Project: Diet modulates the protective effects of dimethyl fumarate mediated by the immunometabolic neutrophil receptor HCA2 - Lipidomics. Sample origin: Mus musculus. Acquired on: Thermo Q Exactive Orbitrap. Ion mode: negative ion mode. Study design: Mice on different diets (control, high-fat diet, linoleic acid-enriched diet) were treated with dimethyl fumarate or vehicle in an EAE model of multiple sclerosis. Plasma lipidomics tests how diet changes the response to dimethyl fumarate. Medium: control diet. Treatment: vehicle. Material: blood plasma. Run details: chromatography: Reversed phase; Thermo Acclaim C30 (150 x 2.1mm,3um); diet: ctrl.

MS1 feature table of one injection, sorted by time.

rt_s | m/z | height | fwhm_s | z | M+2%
384 | 619.4236 | 1.7e5 | 10 | 1 | 12
384 | 1356.7671 | 1.4e5 | 10 | 1 | 33
384 | 903.4666 | 6.5e4 | 10 | 2 | -
384 | 1182.7137 | 4.6e4 | 9 | 1 | 38
384 | 1117.7024 | 4.5e4 | 10 | 1 | -
386 | 1133.6973 | 1.1e5 | 10 | 1 | -
386 | 735.5324 | 8.8e4 | 10 | 1 | -
386 | 662.4662 | 6.5e4 | 10 | 1 | -
387 | 616.4634 | 1.8e5 | 11 | 1 | -
387 | 782.5006 | 8.5e4 | 12 | 1 | -
387 | 675.5100 | 4.0e4 | 11 | 1 | -
389 | 854.5009 | 3.3e5 | 9 | - | -
389 | 738.5106 | 1.6e5 | 11 | 1 | 15
389 | 925.5252 | 1.0e5 | 15 | 1 | 19
389 | 876.4832 | 8.7e4 | 9 | 1 | 19
389 | 829.4905 | 4.1e4 | 11 | - | -
390 | 1388.7935 | 1.2e5 | 9 | 1 | 34
390 | 642.4407 | 6.1e4 | 9 | 1 | -
390 | 944.4709 | 6.0e4 | 11 | 1 | 16
390 | 567.3375 | 5.4e4 | 9 | 1 | -
393 | 872.5480 | 3.0e5 | 17 | 1 | 18
393 | 844.5718 | 4.1e4 | 15 | - | -
393 | 1008.5233 | 4.0e4 | 17 | 1 | -
395 | 857.5189 | 8.8e4 | 18 | 1 | -
396 | 855.5054 | 3.3e5 | 18 | - | -
398 | 793.5054 | 1.4e5 | 12 | 1 | 18
398 | 638.4424 | 9.8e4 | 13 | 1 | -
398 | 578.4206 | 8.3e4 | 12 | 1 | -
398 | 474.3632 | 6.9e4 | 9 | 1 | -
398 | 940.5351 | 5.1e4 | 17 | - | -
398 | 897.5225 | 4.4e4 | 10 | 1 | -
398 | 830.6387 | 4.1e4 | 9 | 1 | -
399 | 761.5476 | 3.0e5 | 10 | 1 | 12
399 | 1470.8138 | 2.1e5 | 9 | 1 | 44
399 | 701.5260 | 1.1e5 | 10 | 1 | 13
399 | 905.5226 | 8.7e4 | 9 | 1 | 18
399 | 829.5355 | 6.7e4 | 10 | 1 | -
399 | 1538.8013 | 4.4e4 | 9 | 1 | 35
399 | 965.5106 | 4.2e4 | 10 | 1 | -
401 | 686.4668 | 6.7e4 | 9 | 1 | -
401 | 520.3781 | 6.0e4 | 10 | 1 | -
402 | 762.5099 | 1.4e5 | 12 | 1 | -
402 | 550.4252 | 6.7e4 | 15 | 1 | -
402 | 884.5377 | 4.4e4 | 23 | 1 | -
404 | 1305.7555 | 1.7e5 | 10 | 1 | 25
404 | 610.4467 | 6.3e4 | 14 | 1 | -
404 | 1259.7486 | 6.1e4 | 10 | 1 | 35
404 | 1373.7437 | 5.3e4 | 9 | 1 | 27
405 | 922.5630 | 2.9e5 | 12 | 1 | 19
405 | 901.5471 | 1.1e5 | 12 | 1 | 29
405 | 845.5823 | 5.6e4 | 14 | - | -
405 | 990.5501 | 5.2e4 | 11 | 1 | -
407 | 852.4817 | 1.1e5 | 13 | 1 | -
407 | 920.4697 | 9.3e4 | 11 | 1 | 20
407 | 772.5157 | 4.9e4 | 26 | 1 | -
407 | 1058.5392 | 4.0e4 | 12 | 1 | -
408 | 830.4998 | 4.6e5 | 13 | - | -
408 | 831.5040 | 4.1e5 | 14 | 1 | 11
408 | 988.4569 | 6.8e4 | 9 | 1 | -
408 | 1056.4431 | 4.5e4 | 9 | 1 | -
409 | 769.5040 | 2.1e5 | 11 | 1 | 16
409 | 846.5881 | 7.8e4 | 22 | 1 | -
409 | 638.4267 | 7.1e4 | 9 | - | -
409 | 1189.4887 | 5.8e4 | 10 | 1 | -
409 | 792.8634 | 4.5e4 | 111 | - | -
409 | 1183.6932 | 4.1e4 | 14 | 1 | 36
411 | 611.4094 | 1.7e5 | 9 | 1 | 34
411 | 616.4626 | 1.7e5 | 12 | 1 | -
411 | 665.4648 | 1.3e5 | 11 | 1 | -
411 | 522.3933 | 1.0e5 | 13 | 1 | -
411 | 790.5677 | 9.5e4 | 11 | 1 | -
411 | 866.5182 | 4.7e4 | 19 | - | -
411 | 1392.4437 | 4.4e4 | 33 | - | -
413 | 1532.8342 | 9.3e4 | 10 | 1 | 32
413 | 815.6299 | 8.1e4 | 11 | 1 | -
413 | 868.5162 | 5.6e4 | 11 | 1 | -
415 | 1059.4714 | 1.1e5 | 11 | 1 | -
416 | 659.5139 | 5.3e5 | 14 | 1 | 9
416 | 787.5235 | 1.9e5 | 14 | - | -
416 | 923.4966 | 1.8e5 | 12 | 1 | -
416 | 604.4619 | 1.7e5 | 9 | 1 | -
416 | 991.4840 | 1.4e5 | 12 | 1 | -
416 | 890.5192 | 1.2e5 | 9 | 1 | -
416 | 818.4988 | 1.1e5 | 14 | 1 | 22
416 | 958.5059 | 9.6e4 | 12 | - | -
416 | 1195.4440 | 7.8e4 | 9 | 1 | -
416 | 1127.4572 | 7.8e4 | 9 | 1 | -
416 | 1094.4784 | 7.4e4 | 8 | 1 | -
416 | 1026.4928 | 6.6e4 | 15 | 1 | -
416 | 1162.4664 | 5.6e4 | 6 | - | -
416 | 1584.8270 | 4.8e4 | 7 | 1 | -
416 | 446.3766 | 4.5e4 | 11 | - | -
416 | 1263.4318 | 4.4e4 | 10 | - | -
418 | 855.5048 | 7.2e5 | 11 | 1 | -
418 | 1516.8370 | 2.1e5 | 11 | 1 | 57
418 | 968.5146 | 1.7e5 | 9 | 1 | -
418 | 1036.5009 | 1.2e5 | 11 | 1 | -
418 | 1289.7589 | 7.7e4 | 11 | 1 | -
418 | 1242.7129 | 4.2e4 | 6 | - | -
419 | 892.5330 | 6.6e5 | 14 | 1 | 17
